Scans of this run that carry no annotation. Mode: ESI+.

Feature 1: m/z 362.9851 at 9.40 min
74.079 / 13
149.026 / 9
158.962 / 20
224.936 / 10
226.951 / 100
227.963 / 8
228.965 / 10
247.137 / 8
270.891 / 9
286.312 / 9
288.157 / 11
330.744 / 9
361.200 / 9
361.233 / 20

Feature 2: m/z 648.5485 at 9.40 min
90.977 / 91
152.045 / 96
226.947 / 85
235.125 / 89
274.170 / 85
279.158 / 100
296.171 / 83
299.173 / 89
301.075 / 81
320.231 / 83
344.219 / 91
537.883 / 92
576.897 / 89
648.543 / 89

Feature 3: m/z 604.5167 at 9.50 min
105.995 / 55
158.960 / 81
177.103 / 55
225.127 / 57
268.956 / 53
307.201 / 55
332.923 / 57
404.912 / 50
410.836 / 61
420.872 / 50
469.813 / 69
570.330 / 54
601.396 / 100
602.353 / 63

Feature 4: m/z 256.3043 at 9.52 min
115.966 / 57
117.072 / 71
124.119 / 58
135.013 / 81
144.895 / 55
149.129 / 71
159.106 / 55
166.983 / 55
169.988 / 57
184.944 / 55
187.086 / 58
195.912 / 73
241.051 / 56
256.305 / 100

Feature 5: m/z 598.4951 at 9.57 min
135.059 / 94
159.971 / 89
235.131 / 69
242.927 / 91
249.032 / 72
315.036 / 78
336.275 / 97
340.349 / 64
462.269 / 70
566.836 / 100
588.894 / 81
595.405 / 67
595.951 / 86
596.434 / 92

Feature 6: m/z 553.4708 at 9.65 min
156.948 / 27
158.962 / 42
202.119 / 30
235.079 / 29
243.157 / 29
321.204 / 27
347.828 / 28
348.909 / 33
415.901 / 36
430.910 / 34
475.021 / 27
550.627 / 100
551.334 / 34
551.628 / 29

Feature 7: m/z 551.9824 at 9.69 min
173.089 / 67
174.154 / 73
269.988 / 65
270.282 / 90
335.203 / 75
338.941 / 62
353.059 / 70
360.906 / 68
399.098 / 77
413.186 / 63
488.887 / 83
494.708 / 75
545.497 / 100
550.346 / 77

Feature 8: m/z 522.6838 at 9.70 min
115.112 / 36
184.890 / 100
251.102 / 34
252.873 / 50
264.936 / 34
279.184 / 39
320.860 / 56
321.850 / 33
385.184 / 36
461.536 / 34
519.819 / 36
520.318 / 61
520.577 / 45
520.822 / 34

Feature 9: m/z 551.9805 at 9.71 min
226.950 / 47
233.188 / 47
311.207 / 44
334.114 / 50
350.881 / 47
385.393 / 57
436.469 / 50
450.859 / 50
480.744 / 44
532.316 / 49
542.873 / 50
543.386 / 100
543.875 / 42
545.463 / 40

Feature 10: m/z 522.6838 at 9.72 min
144.070 / 75
184.893 / 76
207.097 / 65
226.953 / 68
233.175 / 66
277.186 / 75
306.895 / 100
320.866 / 93
339.332 / 72
417.741 / 72
428.972 / 72
456.837 / 69
520.182 / 68
520.582 / 90

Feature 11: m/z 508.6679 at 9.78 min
155.092 / 69
164.125 / 62
166.089 / 62
210.112 / 60
256.253 / 96
288.913 / 58
306.890 / 70
308.886 / 98
320.829 / 69
358.281 / 64
373.207 / 100
376.934 / 68
453.791 / 58
499.362 / 64

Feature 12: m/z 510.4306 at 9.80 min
133.081 / 8
179.109 / 8
191.945 / 8
197.222 / 8
280.825 / 8
306.890 / 12
329.236 / 8
338.188 / 10
413.281 / 9
490.161 / 8
492.537 / 11
508.302 / 9
508.579 / 100
508.809 / 8

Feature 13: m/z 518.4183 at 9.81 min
229.913 / 37
236.976 / 38
252.877 / 45
263.037 / 35
263.121 / 40
264.145 / 35
298.682 / 42
379.034 / 36
382.829 / 61
452.181 / 46
515.351 / 40
516.360 / 100
516.504 / 45
516.541 / 55

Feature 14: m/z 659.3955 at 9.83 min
456.832 / 40
499.208 / 42
509.199 / 40
510.201 / 50
510.381 / 38
527.190 / 100
528.206 / 50
542.225 / 66
585.264 / 42
605.287 / 49
628.269 / 69
629.270 / 51
630.268 / 39
657.386 / 51

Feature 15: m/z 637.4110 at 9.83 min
158.963 / 65
226.951 / 100
362.925 / 48
430.913 / 32
486.194 / 51
498.898 / 49
535.273 / 41
545.251 / 87
546.253 / 53
563.267 / 79
573.243 / 66
574.253 / 73
605.275 / 50
606.277 / 38

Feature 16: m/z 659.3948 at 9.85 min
456.838 / 38
523.204 / 37
524.824 / 65
527.201 / 89
527.254 / 41
529.196 / 37
541.218 / 60
542.224 / 42
592.814 / 47
627.262 / 71
628.266 / 100
629.270 / 47
630.276 / 44
634.874 / 35

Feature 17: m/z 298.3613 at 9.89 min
95.086 / 60
114.117 / 79
184.898 / 70
203.870 / 63
227.956 / 63
230.983 / 60
252.883 / 100
260.738 / 53
298.359 / 49

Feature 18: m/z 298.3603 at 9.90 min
137.134 / 55
151.934 / 45
158.930 / 35
184.887 / 100
185.887 / 35
187.227 / 40
230.887 / 33
240.279 / 43
252.868 / 32
256.272 / 36
257.251 / 34
296.164 / 36
296.262 / 45
296.815 / 33

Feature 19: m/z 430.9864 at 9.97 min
122.057 / 6
136.076 / 8
158.965 / 33
222.108 / 7
226.950 / 100
227.954 / 11
250.887 / 6
252.871 / 9
264.884 / 9
294.941 / 16
298.187 / 7
311.285 / 10
362.931 / 12
428.299 / 7

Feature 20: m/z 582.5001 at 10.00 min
193.086 / 71
214.150 / 68
243.166 / 75
272.193 / 68
294.133 / 87
371.212 / 74
378.907 / 74
417.241 / 78
444.864 / 75
481.522 / 75
537.425 / 68
579.450 / 100
579.858 / 77
580.431 / 74

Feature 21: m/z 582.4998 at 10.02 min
174.161 / 48
214.147 / 48
226.948 / 87
243.173 / 100
278.214 / 54
279.230 / 51
301.213 / 53
308.894 / 66
376.819 / 48
378.904 / 92
447.902 / 72
485.341 / 47
558.357 / 49
580.439 / 57

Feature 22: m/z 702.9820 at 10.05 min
158.962 / 24
226.951 / 67
358.251 / 13
362.926 / 44
364.934 / 13
430.913 / 100
431.925 / 22
466.527 / 11
481.546 / 10
494.568 / 17
498.895 / 36
566.896 / 42
634.870 / 19
701.403 / 18

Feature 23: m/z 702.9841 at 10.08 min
158.966 / 20
226.948 / 74
294.932 / 14
296.265 / 10
327.175 / 11
362.924 / 29
430.909 / 100
498.903 / 20
500.914 / 11
566.883 / 17
672.398 / 10
699.007 / 11
699.456 / 12
699.937 / 9

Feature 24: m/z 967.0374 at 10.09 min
197.007 / 6
226.952 / 14
309.887 / 6
354.896 / 7
362.929 / 7
430.905 / 6
494.563 / 100
495.297 / 39
495.567 / 42
496.304 / 11
496.573 / 9
497.586 / 6
772.548 / 6
923.177 / 6

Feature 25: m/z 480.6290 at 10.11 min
102.087 / 35
177.109 / 39
226.948 / 40
242.280 / 42
242.303 / 37
254.274 / 38
256.261 / 79
257.264 / 43
301.148 / 53
344.974 / 40
351.200 / 34
413.269 / 100
414.267 / 63
461.304 / 38

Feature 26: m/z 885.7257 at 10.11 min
216.922 / 10
226.943 / 17
268.954 / 11
413.265 / 20
414.258 / 10
494.561 / 100
495.300 / 48
495.566 / 19
496.310 / 10
684.831 / 10
821.593 / 12
845.036 / 10
881.588 / 11
882.580 / 12

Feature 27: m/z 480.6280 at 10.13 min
121.102 / 77
162.886 / 85
228.245 / 82
241.137 / 78
242.276 / 68
258.267 / 70
276.931 / 73
299.326 / 82
341.362 / 88
353.282 / 100
413.265 / 75
436.490 / 83
440.269 / 72
476.408 / 72

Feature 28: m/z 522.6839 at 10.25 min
160.192 / 24
184.885 / 62
270.315 / 50
291.888 / 24
328.157 / 39
329.239 / 23
336.921 / 24
389.858 / 28
451.373 / 24
480.519 / 62
506.399 / 26
519.419 / 24
519.560 / 38
520.583 / 100

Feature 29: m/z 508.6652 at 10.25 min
155.095 / 63
226.217 / 48
226.952 / 83
254.285 / 57
313.366 / 47
346.815 / 45
360.336 / 49
371.160 / 88
440.138 / 56
442.870 / 65
453.777 / 100
463.826 / 67
472.914 / 49
506.557 / 85

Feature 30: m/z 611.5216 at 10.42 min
130.155 / 59
185.124 / 64
200.947 / 61
275.118 / 69
336.911 / 59
409.172 / 63
444.877 / 73
456.265 / 70
472.821 / 69
474.905 / 59
496.233 / 66
609.393 / 84
609.658 / 100
609.958 / 59

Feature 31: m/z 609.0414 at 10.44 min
226.946 / 100
243.173 / 46
263.120 / 34
281.308 / 36
282.307 / 33
301.221 / 35
316.150 / 33
360.264 / 36
424.895 / 36
472.942 / 36
541.914 / 36
597.120 / 35
600.938 / 36
606.452 / 40

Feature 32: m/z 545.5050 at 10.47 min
171.067 / 62
207.098 / 59
216.121 / 63
231.030 / 61
270.976 / 58
334.156 / 63
343.260 / 59
419.272 / 100
501.118 / 63
502.501 / 77
503.499 / 59
542.556 / 59
543.382 / 89
543.757 / 61

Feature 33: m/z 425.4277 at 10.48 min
128.948 / 49
182.902 / 48
213.796 / 45
218.912 / 46
220.939 / 49
221.141 / 41
247.108 / 47
263.120 / 55
275.025 / 51
293.746 / 47
357.149 / 100
369.031 / 49
423.293 / 44
423.691 / 45

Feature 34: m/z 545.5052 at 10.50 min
140.955 / 57
158.964 / 49
163.943 / 46
182.894 / 58
184.888 / 66
199.095 / 93
216.918 / 57
245.176 / 51
291.006 / 68
315.220 / 46
320.861 / 100
337.832 / 52
347.187 / 51
419.273 / 78

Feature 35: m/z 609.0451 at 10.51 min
180.983 / 51
200.953 / 100
243.175 / 58
268.940 / 50
268.969 / 47
311.215 / 54
362.923 / 62
472.906 / 67
474.935 / 54
545.689 / 51
570.473 / 48
600.426 / 48
605.420 / 52
606.886 / 97

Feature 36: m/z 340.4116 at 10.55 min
142.122 / 21
156.888 / 23
166.154 / 19
170.154 / 19
205.058 / 20
205.092 / 28
240.235 / 20
254.241 / 22
268.259 / 21
270.106 / 21
271.974 / 21
321.319 / 33
322.310 / 23
338.342 / 100

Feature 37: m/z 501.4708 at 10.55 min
125.133 / 8
150.132 / 7
158.965 / 19
184.889 / 12
226.949 / 100
228.952 / 7
252.880 / 9
294.938 / 9
318.870 / 7
320.869 / 8
362.922 / 21
388.850 / 12
457.992 / 8
498.790 / 8

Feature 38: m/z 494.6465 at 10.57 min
158.965 / 4
226.951 / 23
242.210 / 5
242.283 / 7
270.240 / 47
270.312 / 8
271.243 / 12
271.308 / 5
298.268 / 4
362.926 / 7
447.777 / 4
492.401 / 100
492.548 / 10

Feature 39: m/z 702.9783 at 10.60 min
107.967 / 11
158.965 / 17
226.951 / 81
294.937 / 24
362.926 / 44
430.914 / 100
431.918 / 14
432.925 / 14
498.901 / 41
499.905 / 12
566.814 / 14
566.889 / 43
701.390 / 11
701.430 / 10

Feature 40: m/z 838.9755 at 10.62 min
158.964 / 33
226.950 / 100
362.927 / 19
381.032 / 10
430.918 / 41
498.900 / 14
560.893 / 10
566.889 / 24
628.688 / 10
634.879 / 24
702.856 / 40
733.512 / 10
764.099 / 10
770.885 / 10

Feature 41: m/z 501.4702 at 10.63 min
140.054 / 8
158.962 / 19
163.105 / 8
184.889 / 15
226.951 / 100
228.960 / 7
272.194 / 9
294.945 / 13
320.861 / 8
351.905 / 7
363.945 / 7
388.847 / 8
456.835 / 11
499.365 / 11

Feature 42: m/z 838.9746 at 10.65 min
158.962 / 11
158.989 / 8
226.950 / 100
227.952 / 8
255.840 / 10
294.938 / 8
362.925 / 16
430.916 / 26
466.516 / 9
498.894 / 13
523.612 / 8
566.895 / 30
634.880 / 17
702.861 / 9

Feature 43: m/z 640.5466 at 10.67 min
135.006 / 38
158.967 / 33
226.951 / 100
267.265 / 45
316.160 / 30
346.783 / 30
352.805 / 33
357.139 / 31
362.926 / 44
420.864 / 30
539.583 / 31
589.025 / 34
611.428 / 60
638.958 / 31

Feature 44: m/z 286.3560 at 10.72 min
114.950 / 8
122.051 / 8
142.167 / 8
175.958 / 7
200.980 / 8
217.081 / 11
222.008 / 8
245.871 / 8
261.885 / 8
268.255 / 8
268.301 / 11
278.089 / 10
279.321 / 9
284.293 / 100

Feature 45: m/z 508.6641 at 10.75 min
128.909 / 51
158.964 / 100
184.885 / 59
226.951 / 73
254.143 / 57
256.302 / 48
298.357 / 57
306.897 / 54
371.167 / 90
447.293 / 48
471.082 / 49
503.824 / 50
505.412 / 54
505.474 / 52

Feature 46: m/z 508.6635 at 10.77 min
158.969 / 45
182.897 / 75
226.951 / 67
242.277 / 54
278.143 / 50
306.891 / 100
308.913 / 67
337.843 / 51
371.166 / 63
381.797 / 46
414.774 / 55
437.262 / 66
474.935 / 48
492.549 / 48

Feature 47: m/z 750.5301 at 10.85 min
158.958 / 13
226.949 / 17
227.954 / 9
270.973 / 9
320.867 / 17
362.933 / 9
388.871 / 11
540.470 / 9
709.381 / 100
710.382 / 25
711.377 / 40
712.389 / 22
712.454 / 11
747.839 / 10

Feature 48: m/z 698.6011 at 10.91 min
158.962 / 28
159.878 / 10
218.925 / 10
226.951 / 100
227.015 / 12
294.941 / 10
311.292 / 17
362.928 / 19
430.915 / 73
497.998 / 10
498.898 / 28
566.895 / 75
634.866 / 13
696.653 / 19

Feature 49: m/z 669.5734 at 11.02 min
158.961 / 31
211.240 / 13
226.952 / 100
265.965 / 14
311.847 / 13
323.191 / 14
362.926 / 35
423.213 / 13
430.911 / 53
441.215 / 16
498.885 / 15
607.389 / 16
666.771 / 14
667.948 / 15

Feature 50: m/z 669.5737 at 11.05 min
115.144 / 19
133.091 / 19
159.002 / 27
227.009 / 100
231.986 / 22
283.337 / 24
311.375 / 25
363.019 / 45
363.124 / 20
431.021 / 69
567.036 / 25
635.023 / 20
667.149 / 23
667.678 / 20

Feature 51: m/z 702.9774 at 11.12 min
158.964 / 23
226.951 / 49
227.949 / 6
294.935 / 5
362.924 / 24
430.912 / 100
431.917 / 5
498.900 / 20
566.885 / 24
568.882 / 6
669.465 / 19
669.959 / 5
670.457 / 7
700.612 / 6

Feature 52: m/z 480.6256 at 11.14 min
226.948 / 87
243.937 / 87
255.306 / 70
256.252 / 100
313.336 / 67
343.122 / 60
367.312 / 63
368.782 / 67
376.114 / 73
410.086 / 68
436.367 / 65
478.419 / 82
478.489 / 81
479.056 / 94

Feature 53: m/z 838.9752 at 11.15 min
135.052 / 12
158.961 / 28
226.951 / 100
319.293 / 10
336.922 / 10
356.233 / 12
362.919 / 17
430.915 / 40
432.914 / 12
498.901 / 14
566.892 / 40
634.875 / 22
702.865 / 28
836.522 / 13

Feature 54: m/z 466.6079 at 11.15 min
103.053 / 50
129.987 / 72
134.094 / 50
158.965 / 100
184.886 / 59
214.252 / 50
226.951 / 89
281.161 / 49
302.829 / 65
334.832 / 57
340.882 / 72
376.380 / 49
427.298 / 59
463.297 / 49

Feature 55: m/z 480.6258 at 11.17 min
158.959 / 76
174.936 / 72
202.899 / 75
228.241 / 96
241.213 / 73
273.220 / 69
280.195 / 84
298.300 / 82
299.873 / 72
422.213 / 90
440.155 / 72
441.302 / 100
448.094 / 70
452.545 / 70

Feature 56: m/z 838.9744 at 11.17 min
158.964 / 20
226.952 / 100
227.946 / 13
362.923 / 21
368.149 / 11
425.130 / 11
430.915 / 34
498.900 / 12
516.972 / 11
566.891 / 52
634.883 / 18
702.864 / 58
703.869 / 16
770.852 / 17

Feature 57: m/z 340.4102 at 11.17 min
104.996 / 38
135.113 / 33
142.127 / 35
153.167 / 51
159.162 / 45
173.989 / 35
204.062 / 36
207.219 / 33
256.264 / 36
261.187 / 43
270.274 / 48
318.863 / 33
338.254 / 38
338.339 / 100

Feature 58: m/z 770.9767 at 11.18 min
158.961 / 19
226.950 / 100
336.930 / 10
362.924 / 26
430.913 / 34
491.930 / 8
498.900 / 35
499.913 / 10
504.689 / 8
566.890 / 29
598.259 / 9
634.876 / 31
635.891 / 11
769.119 / 11

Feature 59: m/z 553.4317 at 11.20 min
185.129 / 8
226.954 / 9
284.297 / 6
352.896 / 7
425.257 / 6
441.211 / 14
442.220 / 9
464.519 / 8
497.280 / 100
498.287 / 38
499.289 / 11
550.632 / 21
551.521 / 9
551.633 / 18

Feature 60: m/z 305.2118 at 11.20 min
122.093 / 34
177.161 / 39
200.950 / 47
236.125 / 35
237.114 / 41
238.105 / 40
287.160 / 33
303.152 / 100
303.183 / 34

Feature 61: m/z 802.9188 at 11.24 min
158.962 / 19
226.950 / 100
289.207 / 8
294.942 / 15
307.157 / 8
347.781 / 8
362.921 / 13
372.250 / 8
430.914 / 27
498.900 / 17
498.945 / 8
530.845 / 9
566.891 / 11
634.861 / 10

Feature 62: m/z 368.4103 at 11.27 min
151.132 / 15
282.153 / 12
282.315 / 100
283.321 / 59
284.312 / 12
303.672 / 12
308.328 / 15
309.335 / 18
320.865 / 12
324.316 / 18
326.342 / 74
327.344 / 19
366.250 / 14
366.374 / 28

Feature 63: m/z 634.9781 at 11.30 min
55.011 / 9
158.963 / 41
184.895 / 8
216.986 / 10
226.951 / 100
322.214 / 9
362.927 / 65
430.911 / 63
431.926 / 9
498.905 / 25
510.560 / 12
537.573 / 9
566.883 / 10
633.428 / 34

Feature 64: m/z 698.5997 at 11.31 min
158.963 / 16
226.950 / 100
272.898 / 9
294.940 / 15
311.294 / 21
362.929 / 18
409.110 / 10
425.127 / 9
430.918 / 77
431.925 / 11
498.906 / 13
566.889 / 27
696.435 / 11
696.649 / 23

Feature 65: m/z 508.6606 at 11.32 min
139.076 / 55
243.929 / 46
256.257 / 73
257.267 / 84
268.305 / 46
270.314 / 100
284.300 / 46
371.168 / 97
396.266 / 58
445.777 / 46
459.243 / 56
504.813 / 48
506.331 / 45
506.554 / 52

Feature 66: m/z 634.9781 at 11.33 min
82.918 / 11
109.139 / 9
158.964 / 47
226.951 / 68
294.940 / 11
362.925 / 100
363.927 / 10
419.128 / 9
430.913 / 80
431.914 / 13
498.907 / 18
631.427 / 10
633.403 / 11
633.443 / 11

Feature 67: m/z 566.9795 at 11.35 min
130.967 / 8
158.963 / 43
226.951 / 86
226.986 / 9
227.956 / 10
294.936 / 46
362.926 / 100
363.932 / 8
430.915 / 74
431.913 / 12
498.907 / 13
530.526 / 13
564.463 / 9
564.606 / 10

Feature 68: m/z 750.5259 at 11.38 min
158.962 / 18
226.950 / 23
362.925 / 7
430.912 / 16
592.810 / 10
693.365 / 15
709.383 / 100
710.382 / 45
710.463 / 11
711.379 / 73
712.382 / 17
713.372 / 11
746.849 / 8
747.837 / 9

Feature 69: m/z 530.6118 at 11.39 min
122.069 / 8
158.963 / 28
194.098 / 8
226.952 / 100
242.925 / 9
263.131 / 8
265.966 / 8
306.889 / 8
362.924 / 29
430.919 / 13
460.792 / 9
491.494 / 8
508.847 / 9
528.549 / 22

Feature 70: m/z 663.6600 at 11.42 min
158.964 / 22
184.888 / 28
221.115 / 40
226.948 / 52
284.831 / 23
362.929 / 100
390.436 / 24
430.913 / 55
430.942 / 24
458.824 / 31
536.575 / 28
563.499 / 23
571.516 / 25
661.459 / 26

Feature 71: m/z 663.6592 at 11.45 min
158.963 / 39
189.229 / 21
221.121 / 24
226.949 / 57
283.271 / 22
294.940 / 21
362.924 / 100
393.315 / 22
430.919 / 43
472.920 / 21
498.887 / 21
522.387 / 22
661.449 / 28
661.543 / 46

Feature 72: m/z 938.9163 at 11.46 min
158.965 / 27
226.948 / 100
294.938 / 13
362.929 / 19
401.938 / 14
430.914 / 19
498.900 / 29
504.213 / 13
520.417 / 13
566.883 / 21
634.868 / 16
637.304 / 13
702.869 / 20
770.844 / 25

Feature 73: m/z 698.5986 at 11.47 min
158.966 / 27
226.949 / 100
294.934 / 14
301.213 / 11
311.288 / 36
312.296 / 15
362.922 / 19
430.914 / 39
498.896 / 11
566.887 / 47
622.858 / 13
634.873 / 15
669.461 / 15
696.676 / 19

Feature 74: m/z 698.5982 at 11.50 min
159.002 / 11
227.010 / 75
262.246 / 14
295.018 / 12
311.376 / 16
363.020 / 21
429.914 / 9
431.022 / 100
432.033 / 12
499.028 / 16
567.038 / 74
635.034 / 30
696.679 / 14
696.830 / 20

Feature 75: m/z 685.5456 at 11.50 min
155.898 / 58
159.001 / 100
172.164 / 47
173.198 / 52
183.221 / 52
185.182 / 60
227.009 / 80
243.242 / 56
363.021 / 84
448.010 / 50
469.448 / 50
520.605 / 48
599.348 / 49
683.627 / 47

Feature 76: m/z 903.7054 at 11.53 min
159.003 / 29
205.040 / 10
227.010 / 100
295.013 / 19
363.016 / 52
366.024 / 11
427.224 / 10
431.022 / 33
499.030 / 27
557.014 / 11
635.039 / 20
703.044 / 13
771.050 / 24
901.699 / 11

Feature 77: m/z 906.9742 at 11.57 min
158.964 / 21
226.950 / 100
227.956 / 15
362.924 / 29
430.911 / 29
498.897 / 19
507.128 / 16
566.887 / 39
634.880 / 33
702.857 / 19
770.848 / 17
836.603 / 12
838.830 / 14
903.550 / 12

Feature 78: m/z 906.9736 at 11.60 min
158.961 / 15
226.948 / 100
294.938 / 11
362.924 / 36
430.910 / 24
498.904 / 31
566.885 / 32
634.870 / 34
635.884 / 10
702.867 / 26
703.861 / 13
770.847 / 45
838.832 / 13
904.574 / 15

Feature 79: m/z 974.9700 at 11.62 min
158.965 / 13
226.951 / 100
227.950 / 11
362.930 / 27
364.938 / 12
430.914 / 17
466.528 / 13
494.570 / 21
498.902 / 11
566.889 / 11
702.863 / 47
770.865 / 13
838.841 / 29
906.844 / 12

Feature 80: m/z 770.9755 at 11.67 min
158.964 / 33
216.924 / 7
226.952 / 100
227.957 / 6
263.131 / 9
292.966 / 7
294.948 / 7
342.200 / 8
362.925 / 19
430.913 / 25
498.900 / 47
566.893 / 18
634.872 / 18
703.898 / 7

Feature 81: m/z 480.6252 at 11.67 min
130.160 / 72
135.002 / 81
212.808 / 78
240.271 / 70
263.134 / 69
270.333 / 98
343.128 / 66
371.154 / 100
388.845 / 70
415.019 / 64
436.069 / 79
441.300 / 63
442.300 / 67
444.315 / 70

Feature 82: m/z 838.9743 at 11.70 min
158.964 / 19
226.952 / 100
362.929 / 37
430.915 / 39
498.905 / 12
525.616 / 9
566.894 / 22
567.900 / 11
634.882 / 19
702.862 / 66
703.918 / 9
770.863 / 17
771.856 / 11
800.988 / 8

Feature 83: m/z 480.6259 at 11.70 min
228.230 / 61
243.289 / 100
243.938 / 65
256.303 / 77
282.305 / 68
312.320 / 60
360.413 / 74
371.166 / 68
371.879 / 67
400.784 / 61
439.301 / 77
445.270 / 70
475.684 / 61
478.496 / 84

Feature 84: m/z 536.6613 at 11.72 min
158.964 / 60
200.951 / 70
226.951 / 55
256.260 / 45
284.293 / 36
336.929 / 42
453.779 / 39
494.530 / 100
495.535 / 53
533.326 / 58
533.844 / 48
534.342 / 63
534.555 / 36
534.853 / 35

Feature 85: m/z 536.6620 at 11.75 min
226.952 / 71
256.257 / 62
284.294 / 100
318.796 / 61
336.925 / 60
362.930 / 53
453.788 / 57
494.529 / 72
495.522 / 47
533.540 / 59
533.826 / 58
534.457 / 41
534.548 / 76
534.590 / 60

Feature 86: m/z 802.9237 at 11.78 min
83.096 / 10
158.961 / 21
225.158 / 9
226.949 / 100
227.949 / 17
265.969 / 11
362.929 / 38
430.919 / 41
431.917 / 14
498.907 / 13
542.765 / 10
559.674 / 9
566.889 / 11
634.875 / 13

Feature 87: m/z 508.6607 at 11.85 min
162.946 / 34
185.105 / 34
210.146 / 32
226.948 / 100
232.822 / 31
245.211 / 44
284.301 / 43
304.899 / 41
354.367 / 40
371.160 / 31
398.671 / 31
441.295 / 31
506.327 / 31
506.564 / 68

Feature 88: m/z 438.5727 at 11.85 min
144.998 / 29
158.963 / 50
226.954 / 52
235.135 / 26
254.874 / 26
286.321 / 29
301.132 / 23
357.133 / 25
369.005 / 23
370.149 / 25
371.158 / 100
372.170 / 24
389.148 / 26
401.002 / 33

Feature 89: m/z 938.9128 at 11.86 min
90.975 / 9
158.965 / 16
226.950 / 100
294.934 / 10
298.974 / 10
362.923 / 19
430.915 / 31
498.901 / 24
509.233 / 10
634.884 / 15
702.853 / 12
770.848 / 11
902.141 / 11
936.698 / 14

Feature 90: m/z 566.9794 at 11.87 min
158.962 / 74
226.953 / 82
227.952 / 13
282.279 / 17
282.328 / 12
294.937 / 38
310.302 / 10
362.928 / 100
363.931 / 17
364.927 / 12
430.913 / 55
431.912 / 12
465.522 / 10
530.525 / 15

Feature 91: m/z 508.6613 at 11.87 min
158.150 / 40
191.179 / 44
224.982 / 44
226.956 / 40
242.926 / 41
254.256 / 51
254.281 / 46
256.257 / 80
284.299 / 54
304.892 / 41
306.980 / 49
371.164 / 61
373.187 / 45
439.150 / 100

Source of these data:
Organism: Cyanobacteria
Instrument: maXis
Preparation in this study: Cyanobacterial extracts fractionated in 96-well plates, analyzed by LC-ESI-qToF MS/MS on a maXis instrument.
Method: LC-ESI-qToF MS/MS, maXis
Dataset: Cyanobacteria
